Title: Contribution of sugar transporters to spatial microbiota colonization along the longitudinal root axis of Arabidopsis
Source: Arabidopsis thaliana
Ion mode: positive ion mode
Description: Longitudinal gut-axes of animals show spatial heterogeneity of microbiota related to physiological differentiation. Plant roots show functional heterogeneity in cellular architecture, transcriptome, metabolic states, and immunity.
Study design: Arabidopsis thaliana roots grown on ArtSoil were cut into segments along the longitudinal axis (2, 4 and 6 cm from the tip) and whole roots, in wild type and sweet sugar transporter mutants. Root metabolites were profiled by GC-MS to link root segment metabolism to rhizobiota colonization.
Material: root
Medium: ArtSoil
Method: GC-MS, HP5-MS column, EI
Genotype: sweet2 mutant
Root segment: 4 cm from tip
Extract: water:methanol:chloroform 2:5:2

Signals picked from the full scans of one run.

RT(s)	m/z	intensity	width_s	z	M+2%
894	319.2	3.8e5	2	1	14
894	205.1	2.8e5	2	1	12
894	160.1	1.2e5	2	1	6
894	217.1	1.1e5	2	-	-
894	103.1	9.5e4	2	1	9
894	157.0	5.1e4	2	1	11
894	129.0	4.8e4	2	-	-
894	117.0	4.0e4	2	1	12
894	204.1	3.5e4	2	-	-
894	189.0	3.2e4	2	-	-
894	233.1	1.9e4	2	-	-
894	307.1	1.8e4	2	1	20
894	201.1	1.8e4	2	-	-
894	291.1	1.4e4	2	1	-
894	277.1	1.3e4	2	-	-
894	305.1	1.3e4	2	-	-
894	219.1	1.2e4	2	1	-
897	218.1	2.5e4	2	-	-
910	217.1	1.2e4	2	1	16
920	204.1	4.2e4	2	1	11
920	191.1	2.2e4	2	1	11
920	217.1	2.1e4	2	1	15
932	117.0	1.4e4	3	1	-
932	286.2	2.4e4	2	1	9
933	73.1	6.8e4	3	-	-
933	292.1	5.0e4	2	1	14
933	217.1	3.2e4	2	1	16
933	205.1	2.8e4	2	1	-
933	333.1	1.8e4	2	1	19
933	103.0	1.4e4	3	1	-
933	319.1	3.0e4	2	1	17
933	305.1	2.2e4	2	1	-
938	313.3	6.6e5	2	1	7
938	117.0	5.7e5	2	1	4
938	73.1	3.5e5	2	1	-
938	132.0	3.1e5	2	-	-
938	75.0	2.6e5	2	1	7
938	129.0	2.3e5	2	1	-
938	145.1	1.9e5	2	1	-
938	131.0	8.8e4	2	-	-
938	201.1	6.4e4	2	1	6
938	328.3	6.3e4	2	1	7
938	133.0	6.0e4	2	-	-
938	69.1	4.6e4	2	-	-
938	269.2	3.7e4	2	1	24
938	285.2	3.5e4	2	1	7
938	116.0	3.0e4	2	-	-
938	83.1	2.9e4	2	-	-
938	97.1	2.6e4	2	-	-
938	95.1	2.4e4	2	-	-
938	187.1	2.4e4	2	-	-
938	185.1	2.3e4	2	1	-
938	98.1	2.2e4	2	-	-
938	159.1	2.1e4	2	1	10
938	243.1	1.8e4	2	1	8
938	134.0	1.8e4	2	-	-
938	67.0	1.7e4	2	-	-
938	229.1	1.5e4	2	1	11
938	171.1	1.5e4	2	1	-
938	61.0	1.4e4	2	1	7
938	105.0	1.4e4	2	-	-
938	71.1	1.4e4	2	-	-
938	72.1	1.4e4	2	-	-
938	84.1	1.3e4	2	-	-
938	257.2	1.3e4	2	1	10
938	99.1	1.1e4	2	-	-
938	89.0	1.1e4	2	-	-
938	81.1	2.3e4	2	-	-
938	143.1	1.9e4	2	-	-
938	111.1	1.5e4	2	-	-
956	259.1	2.2e4	2	1	10
956	189.1	1.2e4	2	-	-
960	258.1	2.7e4	2	-	-
967	204.1	2.5e4	2	1	10
974	217.1	1.3e5	2	1	9
974	73.1	9.1e4	2	1	-
974	318.1	6.9e4	2	-	-
974	191.1	6.7e4	2	1	10
974	204.1	2.8e4	3	-	-
974	133.0	1.5e4	2	1	13
974	103.0	1.3e4	2	1	-
974	320.1	1.3e4	2	1	7
974	432.2	1.3e4	2	-	-
975	305.1	1.4e5	2	1	15
975	265.1	3.3e4	2	1	15
975	319.2	3.2e4	2	-	-
975	129.1	1.7e4	2	1	-
977	131.0	1.3e4	5	-	-
986	319.1	1.8e4	2	1	15
1012	67.1	1.1e4	2	-	-
1012	337.2	1.2e4	1	1	-
1012	81.1	1.1e4	2	-	-
1014	117.0	1.4e4	6	1	-
1014	314.3	2.4e4	2	1	7
1018	333.1	2.2e4	2	1	19
1023	341.3	8.0e5	2	1	8
1023	117.0	7.1e5	2	1	4
1023	132.0	4.0e5	2	-	-
1023	73.1	3.9e5	2	1	-
1023	75.0	2.9e5	2	1	7
1023	129.0	2.8e5	2	1	-
1023	145.1	2.7e5	2	1	-
1023	356.3	1.1e5	2	1	8
1023	131.0	9.8e4	2	-	-
1023	201.1	9.5e4	2	1	6
1023	133.0	8.7e4	2	-	-
1023	69.1	5.8e4	2	-	-
1023	313.2	5.3e4	2	1	-
1023	297.3	4.4e4	2	1	-
1023	83.1	4.1e4	2	-	-
1023	97.1	3.7e4	2	-	-
1023	116.1	3.5e4	2	-	-
1023	95.1	3.5e4	1	-	-
1023	185.1	3.1e4	2	1	-
1023	257.2	3.1e4	2	1	7
1023	187.1	3.0e4	2	-	-
1023	98.1	2.9e4	2	-	-
1023	159.1	2.9e4	1	1	7
1023	81.1	2.8e4	2	-	-
1023	143.0	2.4e4	2	-	-
1023	71.1	2.3e4	2	-	-
1023	134.0	2.2e4	2	-	-
1023	67.1	2.2e4	2	-	-
1023	111.1	2.1e4	2	-	-
1023	171.1	2.0e4	2	1	-
1023	243.1	1.9e4	2	-	-
1023	84.1	1.7e4	2	-	-
1023	72.1	1.7e4	2	-	-
1023	61.0	1.5e4	2	1	6
1023	85.1	1.5e4	2	-	-
1023	271.2	1.5e4	2	1	12
1023	109.1	1.4e4	2	-	-
1023	105.0	1.4e4	2	1	-
1023	241.1	1.4e4	2	-	-
1023	89.0	1.3e4	2	-	-
1023	112.1	1.3e4	1	-	-
1023	70.1	1.3e4	2	-	-
1023	99.1	1.2e4	2	-	-
1023	188.1	1.2e4	2	-	-
1023	215.1	1.1e4	2	-	-
1025	299.1	2.1e4	2	1	16
1025	227.0	1.8e4	2	1	-
1025	211.0	1.3e4	2	1	-
1026	315.1	1.4e4	2	1	25
1027	156.1	1.6e4	2	-	-
1027	128.0	1.1e4	2	-	-
1027	414.2	5.6e4	2	1	17
1027	242.1	2.0e4	2	-	-
1031	103.0	1.4e4	2	1	-
1032	333.1	2.2e4	2	-	-
1075	73.1	3.5e4	3	1	-
1075	299.1	1.9e4	2	1	14
1075	387.2	1.8e4	2	1	23
1140	204.1	2.1e4	2	1	11
1142	217.1	1.2e4	2	1	15
1197	361.2	7.6e5	2	1	15
1197	217.1	2.7e5	2	1	11
1197	73.1	2.5e5	2	1	-
1197	437.2	1.1e5	2	1	22
1197	271.1	1.0e5	2	1	12
1197	169.0	9.0e4	2	1	8
1197	103.0	7.5e4	2	1	6
1197	129.0	6.3e4	2	1	27
1197	243.1	6.0e4	2	1	26
1197	191.1	4.9e4	2	1	-
1197	319.2	4.6e4	2	-	-
1197	451.3	4.6e4	2	1	21
1197	204.1	2.8e4	2	-	-
1197	205.1	2.4e4	2	-	-
1197	331.2	2.3e4	2	1	26
1197	221.1	2.3e4	2	1	14
1197	133.0	2.2e4	2	1	-
1197	149.0	2.1e4	2	1	9
1197	189.1	2.1e4	2	1	-
1197	230.1	2.1e4	2	-	-
1197	117.0	1.7e4	2	1	-
1197	320.1	1.7e4	2	-	-
1197	257.1	1.7e4	2	1	-
1197	229.1	1.7e4	2	-	-
1197	157.0	1.6e4	2	1	15
1197	231.1	1.5e4	2	-	-
1197	143.0	1.1e4	2	1	-
1198	355.1	1.6e4	2	1	25
1198	429.1	1.1e4	2	1	-
1201	239.2	1.6e4	2	1	-
1206	201.1	1.1e4	2	1	15
1206	73.0	4.3e4	3	-	-
1206	239.2	2.3e4	2	1	-
1207	204.1	2.0e4	2	1	14
1207	217.1	1.2e4	2	-	-
1234	185.1	4.6e4	2	1	2
1234	70.1	1.4e4	2	-	-
1234	112.1	1.3e4	2	-	-
1234	71.1	1.2e4	2	-	-
1240	204.1	1.5e4	2	-	-
1240	361.2	1.2e4	2	1	16
1244	355.1	1.5e4	2	1	23
1244	221.1	1.5e4	2	1	18
1267	201.1	1.2e4	2	1	-
1267	267.2	2.5e4	2	1	-
1271	73.1	4.1e4	4	-	-
1271	69.0	1.4e4	4	-	-
1271	341.3	1.3e4	3	1	-
1272	267.2	2.8e4	3	1	-
1272	201.1	1.6e4	3	1	11
1272	111.1	1.2e4	3	-	-
1272	131.0	1.1e4	3	-	-
1288	355.1	1.5e4	2	1	24
1288	221.1	1.7e4	2	1	17
1296	204.1	2.1e4	2	-	-
1297	217.1	1.4e4	2	-	-
1317	73.0	5.7e4	2	-	-
1317	324.2	3.3e4	2	1	14
1317	217.1	3.0e4	2	-	-
1317	361.2	2.7e4	2	1	18
1317	103.0	1.4e4	2	1	-
1317	129.0	1.2e4	2	1	-
1317	169.0	1.2e4	2	1	12
1319	204.1	9.8e4	2	1	9
1329	221.1	1.8e4	2	1	19
1329	355.1	1.7e4	2	1	25
1365	217.1	1.3e4	3	-	-
1372	221.1	1.2e4	2	1	21
1372	355.1	1.1e4	3	-	-
1383	297.1	1.4e4	2	1	15
1399	129.0	1.1e4	2	-	-
1411	83.1	2.1e4	2	-	-
1411	129.0	1.6e4	2	-	-
1411	255.2	1.4e4	2	1	18
1435	93.1	1.3e4	2	-	-
1435	129.0	7.1e4	2	1	25
1435	95.1	2.6e4	2	-	-
1435	145.1	2.6e4	2	-	-
1435	121.1	2.5e4	2	-	-
1435	255.2	2.3e4	2	1	12
1435	107.1	2.1e4	2	-	-
1435	81.1	2.1e4	2	-	-
1435	135.1	1.9e4	3	-	-
1435	105.0	1.8e4	2	-	-
1435	159.1	1.7e4	2	-	-
1435	356.3	1.7e4	2	-	-
1435	69.1	1.7e4	3	-	-
1435	109.1	1.6e4	2	-	-
1435	163.1	1.6e4	2	1	-
1435	71.1	1.4e4	3	1	-
1435	85.1	1.4e4	2	1	-
1435	160.1	1.4e4	2	-	-
1435	275.3	1.4e4	2	1	4
1435	143.1	1.3e4	2	-	-
1435	120.1	1.3e4	2	-	-
1435	91.0	1.3e4	2	-	-
1435	97.0	1.1e4	3	1	-
1435	396.4	6.3e4	2	1	8
1435	357.4	6.2e4	2	1	3
1435	381.4	2.6e4	2	1	9
1435	486.5	2.6e4	2	1	14
1435	119.1	2.5e4	2	-	-
1435	161.1	1.8e4	2	-	-
1435	217.1	1.1e4	2	1	-
1435	213.2	1.1e4	2	-	-
